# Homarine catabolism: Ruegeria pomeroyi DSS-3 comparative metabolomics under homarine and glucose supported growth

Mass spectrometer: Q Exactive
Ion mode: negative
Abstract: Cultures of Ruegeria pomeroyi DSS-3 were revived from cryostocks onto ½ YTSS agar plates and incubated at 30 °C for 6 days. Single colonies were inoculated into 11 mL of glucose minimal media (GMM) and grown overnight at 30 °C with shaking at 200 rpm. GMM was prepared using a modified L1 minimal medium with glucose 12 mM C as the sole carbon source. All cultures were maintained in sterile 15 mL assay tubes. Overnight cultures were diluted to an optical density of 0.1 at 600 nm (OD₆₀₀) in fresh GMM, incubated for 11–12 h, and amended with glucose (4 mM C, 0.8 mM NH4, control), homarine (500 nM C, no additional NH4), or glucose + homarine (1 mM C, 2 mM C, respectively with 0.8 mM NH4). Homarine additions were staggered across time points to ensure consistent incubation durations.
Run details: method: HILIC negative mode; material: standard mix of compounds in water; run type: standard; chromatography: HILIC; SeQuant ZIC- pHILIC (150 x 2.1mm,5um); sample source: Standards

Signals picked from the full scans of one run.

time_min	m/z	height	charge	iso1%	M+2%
0.08	138.019	2.2e5	-	-	-
0.08	99.008	2.1e5	-	-	-
0.08	123.008	1.7e5	-	-	-
0.08	227.057	1.6e5	-	-	-
0.08	113.023	1.4e5	-	-	-
0.08	99.044	1.3e5	-	-	-
0.13	199.170	3.5e5	-	-	-
0.13	279.233	3.1e5	-	-	-
0.13	101.060	2.9e5	-	-	-
0.13	88.039	2.3e5	-	-	-
0.13	171.102	2.3e5	-	-	-
0.13	115.039	2.1e5	-	-	-
0.13	92.049	1.7e5	-	-	-
0.13	157.086	1.2e5	-	-	-
0.14	61.001	3.0e5	-	-	-
0.14	101.023	2.5e5	-	-	-
0.14	85.028	1.9e5	-	-	-
0.14	143.107	1.8e5	-	-	-
0.14	121.028	1.4e5	-	-	-
0.14	134.046	1.1e5	-	-	-
0.14	227.042	1.1e5	-	-	-
0.16	129.055	1.1e5	-	-	-
0.17	146.024	9.0e4	-	-	-
0.17	82.960	8.0e4	-	-	-
0.19	158.007	2.7e5	-	-	-
0.19	61.115	2.2e5	-	-	-
0.19	473.282	1.2e5	-	-	-
0.21	292.192	1.0e5	-	-	-
0.21	152.046	9.3e4	-	-	-
0.23	177.077	1.2e5	-	-	-
0.23	126.030	7.2e4	-	-	-
0.23	195.905	6.8e4	-	-	-
0.24	102.055	2.1e5	-	-	-
0.24	61.002	1.8e5	-	-	-
0.24	146.965	1.7e5	-	-	-
0.24	201.906	5.1e4	-	-	-
0.24	185.154	4.6e4	-	-	-
0.28	61.017	1.0e5	-	-	-
0.29	227.032	5.2e4	-	-	-
0.29	61.014	5.1e4	-	-	-
0.34	265.157	5.0e4	-	-	-
0.37	107.043	1.6e5	-	-	-
0.37	131.035	1.2e5	-	-	-
0.37	122.035	1.2e5	-	-	-
0.37	162.078	5.7e4	-	-	-
0.37	174.078	5.2e4	-	-	-
0.37	98.035	4.9e4	-	-	-
0.37	139.050	4.8e4	-	-	-
0.39	67.029	6.2e4	-	-	-
0.39	146.035	4.8e4	-	-	-
0.39	140.045	4.4e4	-	-	-
0.39	135.970	4.0e4	-	-	-
0.41	134.071	8.2e4	-	-	-
0.41	188.939	5.4e4	-	-	-
0.42	117.091	7.1e4	-	-	-
0.44	214.081	1.2e5	-	-	-
0.44	61.004	5.1e4	-	-	-
0.46	172.062	5.9e4	-	-	-
0.46	90.009	5.5e4	-	-	-
0.46	116.024	4.5e4	-	-	-
0.46	198.078	4.4e4	-	-	-
0.46	118.004	4.2e4	-	-	-
0.49	161.082	6.0e4	-	-	-
0.49	190.073	4.0e4	-	-	-
0.49	156.996	4.0e4	-	-	-
0.56	188.092	4.2e4	-	-	-
0.63	110.035	1.5e5	-	-	-
0.66	95.975	3.9e4	-	-	-
0.67	61.017	8.6e4	-	-	-
0.67	294.179	4.7e4	-	-	-
0.67	76.003	3.8e4	-	-	-
0.69	61.004	4.2e4	-	-	-
0.69	61.026	4.0e4	-	-	-
0.74	214.081	1.1e5	-	-	-
0.74	164.046	3.9e4	-	-	-
0.76	131.035	2.0e5	-	-	-
0.76	159.067	1.6e5	-	-	-
0.76	157.051	1.5e5	-	-	-
0.76	173.082	1.1e5	-	-	-
0.76	172.062	9.1e4	-	-	-
0.76	146.035	6.5e4	-	-	-
0.76	90.009	6.4e4	-	-	-
0.76	89.013	6.4e4	-	-	-
0.76	161.082	6.2e4	-	-	-
0.76	133.040	5.4e4	-	-	-
0.76	173.046	5.0e4	-	-	-
0.76	184.062	4.9e4	-	-	-
0.76	216.089	4.4e4	-	-	-
0.79	150.030	4.2e4	-	-	-
0.81	61.017	9.1e4	-	-	-
0.89	162.959	5.8e4	-	-	-
0.89	140.046	3.9e4	-	-	-
0.89	90.970	3.7e4	-	-	-
0.91	61.017	7.2e4	-	-	-
0.91	206.046	5.8e4	-	-	-
0.91	112.050	3.7e4	-	-	-
0.94	99.044	4.1e4	-	-	-
0.96	272.883	4.5e4	-	-	-
0.96	226.986	3.9e4	-	-	-
0.99	61.026	4.9e4	-	-	-
